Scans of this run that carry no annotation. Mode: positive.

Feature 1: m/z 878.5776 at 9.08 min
305.9839|0.102
415.1754|1.000
416.1805|0.227
471.2347|0.571
472.2417|0.205
527.3013|0.779
528.3076|0.443
563.2271|0.307
564.2255|0.190
581.2383|0.260
582.2390|0.133
583.3645|0.201
584.3724|0.113
619.2903|0.223
637.2911|0.135
675.3579|0.215
731.4189|0.310
876.7231|0.102

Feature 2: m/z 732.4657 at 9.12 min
184.0777|0.067
260.1619|0.061
261.1690|0.033
288.1591|0.046
306.1700|0.156
324.1782|0.058
366.1969|0.034
560.3266|0.044
561.3213|0.038
589.5520|0.043
590.5550|0.064
620.3463|0.035
621.3492|0.022
671.4609|0.053
672.4411|0.139
673.4469|0.098
730.4492|0.023
732.4629|1.000

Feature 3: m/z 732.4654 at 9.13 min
184.0701|0.065
288.1627|0.058
293.1669|0.045
306.1704|0.167
306.2824|0.039
307.1733|0.042
366.1923|0.052
393.2963|0.060
395.3193|0.073
396.3249|0.050
560.3226|0.055
589.5568|0.192
590.5502|0.042
620.3437|0.059
672.4467|0.258
673.4457|0.116
730.4458|0.042
732.4638|1.000

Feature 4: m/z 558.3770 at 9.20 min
190.1171|0.132
197.0802|0.178
199.0836|0.086
216.1010|0.086
234.1089|0.091
237.1313|0.081
254.1386|0.275
334.1262|0.426
335.1266|0.123
386.2308|0.075
388.2442|0.287
446.2506|1.000
447.2582|0.218
448.2672|0.189
449.2667|0.118
500.3720|0.316
501.3766|0.150
558.3745|0.875

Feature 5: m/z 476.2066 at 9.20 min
189.0915|0.206
197.0938|0.161
210.1506|0.169
231.0492|0.173
239.1409|1.000
253.1606|0.355
260.0214|0.424
316.0868|0.253
321.1787|0.139
339.1941|0.143
364.0907|0.388
365.1758|0.151
372.1434|0.426
420.1516|0.398
422.1557|0.143
473.3641|0.206
474.4910|0.145
476.2051|0.873

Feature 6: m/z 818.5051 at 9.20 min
178.0909|0.039
184.0749|0.056
214.1558|0.039
244.1239|0.040
296.1687|0.056
333.1854|0.060
369.1510|0.046
375.2099|0.040
397.1824|0.052
436.2304|0.043
540.1456|0.049
586.3327|0.065
662.2087|0.041
756.4589|0.050
758.4836|0.219
759.4827|0.056
760.4904|0.041
818.5013|1.000

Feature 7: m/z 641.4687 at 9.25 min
216.1367|0.124
234.1496|0.223
235.1325|0.140
244.1363|0.101
253.1404|0.088
262.1412|0.265
278.1358|0.107
280.1519|0.294
281.1545|0.078
298.1648|0.249
299.1790|0.063
317.1880|0.077
335.1942|0.068
410.2942|0.063
477.3178|1.000
478.3199|0.230
530.3247|0.062
584.3911|0.091

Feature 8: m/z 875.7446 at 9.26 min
190.1211|0.180
208.1282|0.114
209.1148|0.065
218.1222|0.042
236.1273|0.910
237.1325|0.217
252.1215|0.183
254.1385|1.000
255.1439|0.050
272.1520|0.042
366.2640|0.080
384.2769|0.048
560.4000|0.047
871.5168|0.041

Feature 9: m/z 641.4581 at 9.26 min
188.1403|0.048
217.1259|0.047
244.1346|0.077
253.1436|0.040
262.1455|0.152
280.1576|0.122
290.1894|0.040
293.1671|0.078
298.1679|0.064
317.1875|0.053
335.1940|0.179
477.3176|1.000
478.3227|0.229
529.3113|0.064
581.4214|0.042
641.4562|0.238

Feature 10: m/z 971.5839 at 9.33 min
195.1762|0.118
259.1678|0.604
260.1718|0.468
333.1664|0.108
677.3917|0.108
678.3868|0.136
703.4143|0.134
733.4242|0.287
734.4328|0.145
858.4396|0.167
897.5125|0.632
898.5194|0.243
916.5330|0.136
938.5952|0.907
939.5901|0.807
940.5934|0.219
968.6136|0.347
971.5865|1.000

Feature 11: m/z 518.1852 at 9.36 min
179.0509|0.096
179.0670|0.070
191.0582|0.065
193.0679|0.094
225.0583|0.059
225.9982|0.078
239.1236|0.065
249.0943|0.404
250.1019|0.102
251.0468|0.307
252.0518|0.091
260.1299|0.074
281.1338|0.096
355.1264|0.061
377.1879|0.080
423.2549|0.061
462.1235|0.215
518.1850|1.000

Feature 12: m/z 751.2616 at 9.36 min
223.1255|1.000
390.1153|0.222
413.2600|0.274
417.2878|0.445
418.2893|0.720
419.2996|0.482
420.3142|0.228
441.1967|0.300
446.0910|0.406
449.2666|0.225
463.2806|0.339
584.2834|0.316
585.2904|0.226
611.5356|0.331
689.4291|0.272
748.5995|0.231
749.4398|0.464
749.5742|0.327

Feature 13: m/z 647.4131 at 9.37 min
182.1847|0.057
206.0843|0.051
221.0828|0.055
228.1325|0.051
235.1347|0.214
263.1288|0.206
281.1390|0.366
299.1505|0.102
331.2068|0.107
361.2106|0.056
382.2203|0.055
475.2646|0.149
538.3414|0.133
587.3849|0.237
588.3927|0.054
589.3994|0.055
645.4496|0.219
647.4117|1.000

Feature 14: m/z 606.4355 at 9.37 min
190.1277|0.168
207.1391|0.148
217.1218|0.245
218.1203|0.212
235.1357|0.343
258.1495|0.195
259.1527|0.191
276.1616|1.000
277.1603|0.251
322.1674|0.390
336.1812|0.472
337.1850|0.153
364.1761|0.271
382.1861|0.178
434.2890|0.376
494.3053|0.351
495.3107|0.139
606.4323|0.579

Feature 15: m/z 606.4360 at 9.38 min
217.1223|0.140
235.1310|0.250
245.1147|0.102
248.1266|0.160
258.1496|0.249
259.1506|0.127
276.1584|1.000
277.1628|0.300
289.0841|0.125
295.2043|0.104
322.1630|0.503
336.1805|0.821
337.1860|0.115
364.1761|0.165
434.2883|0.469
435.2958|0.186
494.3058|0.172
606.4344|0.496

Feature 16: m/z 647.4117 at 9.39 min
206.0889|0.115
207.1089|0.150
207.1396|0.112
217.1208|0.176
263.1255|0.531
268.0948|0.142
281.1408|0.155
302.1254|0.114
344.1819|0.135
418.2639|0.119
426.2125|0.155
520.3409|0.114
535.2802|0.135
538.3329|0.308
587.3973|0.332
589.4018|0.168
645.5029|0.174
647.4182|1.000

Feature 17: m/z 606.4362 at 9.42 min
217.1222|0.145
217.1532|0.119
235.1319|0.192
258.1488|0.343
276.1595|0.634
277.1624|0.139
295.2056|1.000
322.1658|0.433
336.1808|0.418
337.1838|0.113
356.1100|0.199
364.1787|0.130
382.1856|0.086
434.2890|0.310
435.2957|0.113
494.3055|0.154
554.2220|0.093
606.4363|0.241

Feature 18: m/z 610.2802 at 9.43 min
217.1579|0.060
276.1598|0.045
281.1506|0.068
295.2053|1.000
296.2093|0.178
356.1169|0.117
443.2956|0.077
554.2176|0.051
610.2803|0.197

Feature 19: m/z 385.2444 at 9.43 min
273.1207|1.000
274.1186|0.121
275.1117|0.048
385.2485|0.175

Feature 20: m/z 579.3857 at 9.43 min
195.0735|0.037
242.9884|0.034
247.1341|0.031
251.0415|0.030
266.9558|0.035
336.0602|0.036
378.1882|0.030
391.1597|0.033
465.2523|0.032
467.2632|0.248
521.3061|0.053
523.3292|0.030
524.3563|0.045
549.3845|0.040
552.2754|0.046
577.3702|0.199
577.5020|0.032
579.3873|1.000

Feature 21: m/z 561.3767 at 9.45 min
210.1246|0.054
221.1061|0.047
237.1104|0.567
282.2794|0.181
293.1862|0.049
310.3098|0.179
316.3839|0.055
327.1743|0.062
333.1367|0.049
339.2916|0.048
377.1861|0.160
449.2519|0.165
460.1673|0.057
557.4470|0.064
558.4405|0.216
559.3793|0.059
559.4491|0.077
561.3757|1.000

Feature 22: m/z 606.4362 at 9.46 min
217.1228|0.185
234.1490|0.081
235.1338|0.253
258.1482|0.465
259.1539|0.090
276.1587|1.000
277.1650|0.252
294.1649|0.074
322.1669|0.543
323.1663|0.070
336.1793|0.404
337.1821|0.077
364.1788|0.149
382.1883|0.118
434.2900|0.432
435.2884|0.176
436.2956|0.069
606.4343|0.136

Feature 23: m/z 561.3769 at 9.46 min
197.0888|0.125
209.1100|0.243
230.0048|0.124
237.1089|0.340
251.0463|0.349
256.2110|0.137
276.1305|0.163
282.2753|0.124
292.2021|0.162
294.0132|0.154
338.1198|0.121
377.1827|0.151
447.3082|0.213
449.2475|0.171
474.3690|0.179
558.4420|0.450
559.4526|0.168
561.3735|1.000

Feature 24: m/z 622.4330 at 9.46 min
184.8901|0.225
192.1428|0.191
239.1465|0.215
250.1420|0.249
273.1027|0.515
278.1427|0.507
279.1417|0.451
296.1443|0.231
304.2376|0.213
329.1884|0.195
336.1576|0.235
338.1596|0.376
398.1884|0.409
510.3044|1.000
511.3003|0.266
562.4069|0.266
620.4301|0.374
622.4257|0.557

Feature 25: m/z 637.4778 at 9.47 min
223.1450|0.974
224.1277|0.171
251.1408|0.253
269.1518|1.000
307.2054|0.201
311.1596|0.204
335.1989|0.260
353.2073|0.760
363.2587|0.231
381.2752|0.816
382.2790|0.306
395.2935|0.223
423.2828|0.737
441.2934|0.342
442.3123|0.163
465.3274|0.587
577.4593|0.305
637.4841|0.174

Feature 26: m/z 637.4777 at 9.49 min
223.1454|0.564
251.1385|0.509
269.1486|0.836
311.1556|0.256
335.1965|0.312
353.2071|0.612
363.2639|0.431
364.2665|0.328
381.2747|1.000
382.2755|0.286
395.2899|0.250
423.2869|0.651
424.2860|0.305
441.2927|0.496
465.3292|0.600
553.4232|0.470
577.4625|0.279
637.4738|0.236

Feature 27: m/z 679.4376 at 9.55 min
176.1602|0.055
193.0863|0.080
195.1037|0.080
208.0926|0.067
219.0673|0.094
239.0932|0.311
240.0937|0.162
255.0829|0.056
265.1418|0.065
295.1658|0.074
313.1592|0.097
507.2970|0.069
617.4021|0.142
618.4135|0.088
619.4224|0.168
675.4440|0.065
677.4207|0.333
679.4417|1.000

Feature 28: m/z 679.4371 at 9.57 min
193.0855|0.087
195.0703|0.058
221.0792|0.071
225.0906|0.053
239.0924|0.675
257.1010|0.331
313.1640|0.055
338.2296|0.083
339.3308|0.142
395.1721|0.068
507.2896|0.106
577.3722|0.065
617.3954|0.090
619.4114|0.184
620.4322|0.102
677.4288|0.362
677.4929|0.320
679.4399|1.000

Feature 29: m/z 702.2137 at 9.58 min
223.0631|0.214
225.0409|0.182
266.9995|0.107
281.0506|0.160
285.0100|0.250
286.0091|0.078
299.0620|0.416
300.0645|0.138
341.0183|0.167
355.0711|1.000
356.0728|0.309
357.0676|0.189
359.0282|0.542
360.0279|0.129
361.0261|0.114
371.0994|0.103
373.0784|0.083
429.0884|0.260

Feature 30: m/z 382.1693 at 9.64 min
166.9831|0.046
199.9655|1.000
200.9695|0.178
201.9612|0.125

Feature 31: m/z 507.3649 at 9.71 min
191.1376|0.070
204.0757|0.081
211.0656|0.094
244.0270|0.073
281.0344|0.068
283.1193|0.086
301.8086|0.064
316.0920|0.059
326.8257|0.102
337.0978|0.110
395.2385|0.173
397.2426|0.096
449.3781|0.056
451.3068|0.068
481.3667|0.074
505.3377|0.059
505.4199|0.069
507.3647|1.000

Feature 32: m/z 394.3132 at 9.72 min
168.9975|0.066
177.1691|0.080
189.1671|0.084
196.1681|0.061
241.9818|0.093
250.2552|0.069
268.2959|0.061
269.2686|0.060
271.2383|0.064
276.2747|0.103
287.1970|0.069
310.2190|0.078
310.3130|0.355
337.3267|0.132
378.3598|0.062
392.2030|0.075
392.3874|1.000
394.3159|0.083

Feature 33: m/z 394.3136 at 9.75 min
178.1759|0.070
185.1329|0.072
199.9683|0.094
212.2007|0.140
223.2010|0.094
237.2165|0.074
253.2431|0.075
266.2413|0.116
269.2757|0.089
269.2979|0.090
293.2862|0.219
309.1438|0.069
310.3086|0.148
324.3170|0.077
336.3365|0.069
355.3717|0.071
392.1989|0.079
392.3882|1.000

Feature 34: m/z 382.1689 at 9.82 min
199.9653|1.000
200.9684|0.106
201.9611|0.101

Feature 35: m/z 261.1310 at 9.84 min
172.0146|0.059
176.1291|0.139
183.0970|0.175
206.1203|0.047
210.8798|0.116
256.8894|0.113
261.1320|1.000

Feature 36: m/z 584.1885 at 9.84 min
185.1021|0.081
192.0279|0.051
195.0739|0.061
211.0963|0.049
222.2171|0.075
240.1421|0.052
245.1097|0.113
247.1309|0.052
282.1875|0.424
283.1898|0.122
335.1220|0.392
336.1232|0.061
417.2026|1.000
418.2073|0.249
419.2020|0.125
420.2264|0.050
503.2824|0.056
582.3712|0.077

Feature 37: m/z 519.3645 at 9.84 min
251.0428|0.239
252.0498|0.094
281.0445|0.041
295.1199|0.197
296.1107|0.039
307.1051|0.182
307.2782|0.055
363.1776|0.158
364.1837|0.097
378.1890|0.068
407.2366|0.574
432.4178|0.036
516.3003|0.039
516.3444|0.060
516.4769|0.038
517.4198|0.047
517.4949|0.169
519.3646|1.000

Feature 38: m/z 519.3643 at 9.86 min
177.1247|0.087
185.1312|0.110
249.1784|0.082
250.1374|0.068
251.0473|0.634
251.1775|0.115
252.0412|0.106
265.0589|0.087
282.0528|0.085
295.1046|0.070
307.1077|0.105
352.2890|0.082
407.2363|0.619
409.2565|0.075
413.3380|0.119
463.2993|0.138
517.3949|0.153
519.3657|1.000

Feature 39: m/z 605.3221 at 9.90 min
170.9714|0.210
172.9651|0.174
177.0917|0.193
181.0457|0.957
191.1393|0.161
192.1525|0.159
194.9288|0.314
213.0152|1.000
279.1321|0.161
293.1001|0.174
368.2400|0.169
391.2568|0.381
423.3672|0.176
437.1878|0.258
469.3407|0.157
559.5333|0.159
602.4398|0.224
603.4096|0.157

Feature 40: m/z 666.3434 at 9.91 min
273.2220|0.045
295.2032|0.042
337.2156|0.068
351.2669|1.000
352.2713|0.250
356.1123|0.173
357.1186|0.052
499.3541|0.068
664.4719|0.069
666.3442|0.404

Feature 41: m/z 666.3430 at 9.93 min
234.1481|0.065
235.1344|0.114
247.2018|0.070
260.1310|0.054
278.1416|0.075
307.1706|0.088
315.0919|0.056
351.2690|1.000
352.2711|0.319
356.1165|0.189
396.2390|0.065
492.3477|0.060
496.2564|0.071
552.3652|0.113
553.3591|0.077
610.2921|0.094
664.4751|0.169
666.3487|0.348

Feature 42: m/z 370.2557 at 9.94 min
199.9664|0.056
204.0871|0.086
218.0960|0.079
219.1003|0.059
231.1047|0.055
246.1270|0.047
256.2589|0.059
258.1315|0.054
260.1424|0.047
272.1483|0.070
285.2978|0.129
287.1596|0.048
288.1760|0.081
300.1811|0.048
314.1961|0.065
329.2049|0.052
353.3177|0.050
370.2569|1.000

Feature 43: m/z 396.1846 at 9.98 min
199.9655|1.000
200.9659|0.079
201.9630|0.071
323.2568|0.050
394.3481|0.628

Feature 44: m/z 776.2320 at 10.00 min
223.0639|0.216
225.0430|0.117
281.0522|0.172
285.0090|0.166
299.0614|0.460
300.0603|0.124
301.0598|0.093
341.0164|0.134
355.0706|1.000
356.0698|0.331
357.0687|0.208
359.0287|0.432
360.0310|0.128
371.1021|0.156
373.0836|0.107
415.0387|0.089
429.0906|0.209
430.0872|0.088

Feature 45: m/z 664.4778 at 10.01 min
260.1321|0.052
290.2132|0.055
303.2342|0.070
334.1967|0.062
374.2609|0.073
396.2451|0.097
440.2322|0.232
441.2296|0.082
452.2973|0.048
492.3283|0.183
495.2668|0.047
552.3532|0.600
553.3571|0.227
554.3643|0.090
557.2840|0.063
661.4597|0.109
662.4688|0.060
664.4767|1.000

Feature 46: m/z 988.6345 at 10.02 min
189.1575|0.039
333.1246|0.037
341.1682|0.038
395.1697|0.038
415.1819|0.036
433.2168|0.056
434.2043|0.041
451.2115|0.054
567.3214|0.061
817.5450|0.041
820.5254|0.038
869.5952|0.036
928.5984|0.064
930.6078|0.041
984.6622|0.076
985.6421|0.053
986.6339|0.059
988.6329|1.000

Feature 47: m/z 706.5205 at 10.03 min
177.0893|0.230
279.2317|0.094
280.2432|0.087
300.2889|0.103
306.1293|0.101
308.1484|0.153
326.1548|0.143
370.1450|0.170
420.2853|0.090
438.2834|0.220
439.2846|0.090
482.2717|0.199
483.2792|0.102
550.4106|0.150
594.4031|0.819
595.4014|0.290
704.4574|0.185
706.5307|1.000

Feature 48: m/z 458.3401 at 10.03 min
194.0475|0.061
205.1906|0.054
220.1130|1.000
221.1162|0.160
223.1293|0.043
273.1910|0.040
314.2812|0.072
315.2900|0.058
338.3452|0.049
358.1978|0.048
366.1992|0.051
375.2473|0.154
411.2692|0.041

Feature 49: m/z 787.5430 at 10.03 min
184.0728|0.409
275.0923|0.101
313.1226|0.085
329.1564|0.082
361.2176|0.077
464.2912|0.094
504.1962|0.093
593.4114|0.109
615.4012|0.108
638.7708|0.093
677.4377|0.082
705.5592|0.094
706.5515|0.158
722.6232|0.099
727.5284|0.483
728.5196|0.421
786.0143|0.127
787.5408|1.000

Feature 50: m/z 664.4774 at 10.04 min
260.1258|0.073
278.1427|0.095
295.2084|0.076
334.2032|0.051
372.2502|0.053
380.2049|0.097
436.2737|0.054
440.2259|0.139
448.3408|0.053
492.3315|0.151
510.3455|0.044
550.3795|0.061
552.3522|0.832
553.3526|0.176
554.3576|0.044
622.4653|0.054
662.4964|0.204
664.4764|1.000

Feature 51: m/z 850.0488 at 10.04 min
504.2599|0.042
532.2554|0.043
549.4832|0.045
575.5297|0.046
675.9757|0.070
677.4138|0.048
680.4537|0.056
807.9985|1.000
809.0059|0.236
846.5973|0.059
847.0814|0.048
847.5559|0.135

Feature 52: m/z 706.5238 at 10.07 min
265.1770|0.044
280.1517|0.050
288.1248|0.036
306.1335|0.064
324.1428|0.051
334.1313|0.034
352.1416|0.058
370.1477|0.070
436.2756|0.055
438.2849|0.083
482.2729|0.267
483.2767|0.045
548.3955|0.088
550.4026|0.048
551.4155|0.034
594.3972|0.566
595.3965|0.156
706.5242|1.000

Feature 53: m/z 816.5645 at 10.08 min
263.0979|0.043
265.1102|0.031
270.1472|0.036
281.1046|0.081
283.1174|0.148
317.1566|0.031
323.1134|0.038
362.1581|0.058
363.1614|0.042
390.2229|0.032
644.4181|0.032
704.4171|0.034
756.5355|0.109
759.4969|0.048
813.5554|0.048
814.5439|0.281
815.0195|0.066
816.5605|1.000

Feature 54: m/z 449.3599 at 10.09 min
197.1218|0.152
207.2063|0.082
224.1484|0.093
237.1648|0.085
281.2146|0.075
301.0280|0.076
325.2732|0.106
331.1952|0.091
331.2896|0.086
337.2248|0.075
376.1955|0.119
390.3641|0.071
397.3878|0.115
410.3899|0.101
446.3822|0.091
447.2944|0.155
447.3582|0.079
449.3643|1.000

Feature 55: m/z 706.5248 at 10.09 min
251.0891|0.043
306.1339|0.057
324.1444|0.034
352.1408|0.040
370.1553|0.038
418.2632|0.103
438.2853|0.046
446.2496|0.038
464.2657|0.093
482.2751|0.214
483.2692|0.069
548.3930|0.048
594.3953|0.411
595.4058|0.139
596.4083|0.070
703.5018|0.045
704.5121|0.050
706.5219|1.000

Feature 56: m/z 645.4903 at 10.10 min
177.0887|1.000
178.0891|0.112
190.1209|0.065
193.1181|0.236
209.1497|0.129
265.1758|0.391
286.1408|0.175
309.2046|0.327
310.2029|0.114
322.1629|0.087
337.2339|0.403
338.2299|0.080
353.2664|0.082
378.2253|0.224
406.2246|0.154
463.2940|0.059
469.3480|0.149
490.3664|0.058

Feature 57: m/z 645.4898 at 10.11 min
177.0883|1.000
178.0921|0.115
190.1222|0.091
193.1190|0.370
265.1771|0.559
276.1582|0.078
286.1418|0.278
304.1577|0.159
309.2030|0.550
322.1606|0.080
332.2239|0.092
337.2373|0.547
360.2162|0.136
378.2280|0.462
379.2390|0.090
397.2916|0.131
406.2188|0.203
469.3474|0.259

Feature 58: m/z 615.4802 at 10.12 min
177.0881|1.000
177.1427|0.042
178.0894|0.048
193.1215|0.692
209.1520|0.062
241.0689|0.050
265.1780|0.060
309.2033|0.235
310.2106|0.070
325.2375|0.042
337.2361|0.393
338.2339|0.104
353.2659|0.052
469.3474|0.229
470.3540|0.058

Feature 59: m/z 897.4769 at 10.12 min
313.2735|0.172
388.1708|0.173
406.1862|0.349
407.1845|0.155
539.2388|0.606
540.2479|0.420
541.2538|0.204
563.2251|1.000
564.2337|0.227
599.5033|0.724
600.5040|0.392
605.2350|0.225
619.2974|0.581
620.2923|0.204
623.2490|0.617
624.2512|0.182
675.3512|0.291
676.3524|0.224

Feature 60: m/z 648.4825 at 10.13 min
177.0881|0.306
190.1241|0.293
258.1455|0.139
265.1753|0.295
286.1429|0.879
304.1519|0.388
305.1595|0.147
309.2045|0.220
322.1634|0.325
350.1613|0.153
360.2134|0.178
378.2258|1.000
379.2324|0.236
406.2255|0.436
469.3463|0.134
490.3542|0.200
646.2498|0.326
648.4839|0.157

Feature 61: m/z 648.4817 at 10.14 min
190.1223|0.156
217.1236|0.127
226.1212|0.116
245.1167|0.192
276.1645|0.137
286.1430|0.891
287.1457|0.188
304.1544|0.449
322.1652|0.280
332.2215|0.156
350.1591|0.214
360.2194|0.278
378.2273|1.000
379.2271|0.242
406.2203|0.435
434.2895|0.144
490.3544|0.115
646.2509|0.286

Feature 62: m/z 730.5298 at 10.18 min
193.0827|0.021
196.1030|0.023
221.0805|0.050
228.0843|0.047
237.0766|0.063
239.0896|0.135
240.0953|0.021
246.1504|0.030
255.0865|0.022
257.0992|0.054
281.0995|0.051
299.1165|0.024
340.2128|0.051
369.2284|0.029
618.4009|0.079
673.4615|0.028
728.5029|0.109
730.5220|1.000

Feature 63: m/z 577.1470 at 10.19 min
187.1120|0.375
215.1780|0.097
229.1580|0.055
243.1736|0.221
261.1299|0.083
354.0993|0.188
382.1658|0.102
410.1598|1.000
411.1646|0.264
412.1581|0.097
577.1461|0.081

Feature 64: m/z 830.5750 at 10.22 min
251.1288|0.014
295.1130|0.013
297.1292|0.013
332.1530|0.019
334.1661|0.130
335.1667|0.035
352.1707|0.024
353.1784|0.013
464.3105|0.017
716.4196|0.012
718.4475|0.049
768.5460|0.026
770.5533|0.108
771.5639|0.030
773.5207|0.013
827.6052|0.023
828.5554|0.134
830.5719|1.000

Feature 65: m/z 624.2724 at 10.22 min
193.0459|0.190
211.0617|0.078
247.0521|0.064
267.1022|0.062
289.0919|0.065
305.0745|0.083
345.1642|0.089
361.1435|0.154
379.1511|0.078
401.2350|0.072
417.2018|0.091
512.1476|0.246
513.1561|0.077
568.2118|0.609
569.2164|0.257
570.2157|0.111
622.0156|0.098
624.2725|1.000

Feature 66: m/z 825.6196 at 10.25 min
265.1061|0.042
288.1571|0.110
295.1158|0.055
304.1533|0.107
306.1703|0.164
316.1526|0.105
332.1508|0.221
333.1514|0.046
334.1640|1.000
335.1661|0.194
336.1713|0.083
350.1620|0.107
352.1753|0.457
353.1784|0.099
394.1868|0.043
768.5470|0.042
821.5516|0.043
823.5755|0.045

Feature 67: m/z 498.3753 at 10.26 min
205.1047|0.098
205.1911|0.135
207.1170|1.000
208.1225|0.203
209.1268|0.199
223.1236|0.105
240.2338|0.142
241.1014|0.315
245.2200|0.108
248.1932|0.116
255.1345|0.143
268.2587|0.138
285.1139|0.098
333.2307|0.130
342.2363|0.104
377.0488|0.117
436.5019|0.081
496.4861|0.174

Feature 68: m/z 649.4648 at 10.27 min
195.0613|0.020
213.0764|0.095
215.0864|0.025
286.1417|0.034
304.1536|0.060
305.1557|0.019
332.2192|0.025
423.1927|0.021
425.2172|0.045
477.3133|0.025
535.3199|0.048
537.3406|0.234
538.3447|0.042
539.3458|0.020
589.4423|0.047
590.4474|0.018
647.4487|0.258
649.4639|1.000

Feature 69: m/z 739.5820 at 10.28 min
207.1388|0.054
213.0741|0.059
234.1465|0.130
262.1436|0.151
280.1586|0.069
288.1206|0.108
290.1357|0.202
290.2289|0.069
291.1442|0.104
306.1305|0.240
307.1415|0.109
308.1492|1.000
309.1478|0.206
608.4148|0.058
624.3854|0.055
736.5132|0.099
736.6093|0.098
737.5211|0.096

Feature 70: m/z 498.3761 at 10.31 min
173.1293|0.049
191.0819|0.057
205.0938|0.071
207.1170|1.000
208.1203|0.215
209.1295|0.068
215.1726|0.046
241.1060|0.103
241.2740|0.042
261.2248|0.042
298.2458|0.040
331.2610|0.050
372.2154|0.048
496.4412|0.059

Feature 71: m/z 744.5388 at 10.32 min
232.0882|0.022
244.1393|0.022
251.0926|0.037
253.1067|0.044
272.1228|0.029
290.1355|0.021
308.1482|0.121
382.2230|0.033
572.3901|0.053
630.3936|0.026
632.4086|0.078
666.5287|0.054
682.5038|0.027
684.5228|0.097
685.5151|0.058
688.5181|0.046
742.5202|0.187
744.5386|1.000

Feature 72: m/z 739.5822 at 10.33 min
216.1402|0.053
234.1502|0.048
244.1329|0.104
251.0915|0.051
262.1440|0.111
280.1526|0.073
290.1385|0.170
306.1310|0.059
308.1490|1.000
309.1535|0.167

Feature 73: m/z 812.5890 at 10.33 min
208.1025|0.288
254.1031|0.213
288.1628|0.293
306.1776|0.219
340.1706|0.212
366.2276|0.542
426.2466|1.000
464.2975|0.236
468.2965|0.294
469.2933|0.238
496.3669|0.217
520.3619|0.261
538.3699|0.591
556.3848|0.286
580.4225|0.309
581.4250|0.250
752.5702|0.848
753.5735|0.309

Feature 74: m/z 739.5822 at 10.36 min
244.1364|0.107
262.1424|0.128
280.1564|0.077
288.1263|0.050
290.1375|0.197
306.1326|0.083
308.1484|1.000
309.1522|0.201
326.1583|0.067

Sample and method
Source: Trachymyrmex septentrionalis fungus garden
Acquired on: maXis
Extract: dichloromethane/methanol
Material: fungus garden
Method: C18 reversed phase, ESI, maXis Q-TOF
Study: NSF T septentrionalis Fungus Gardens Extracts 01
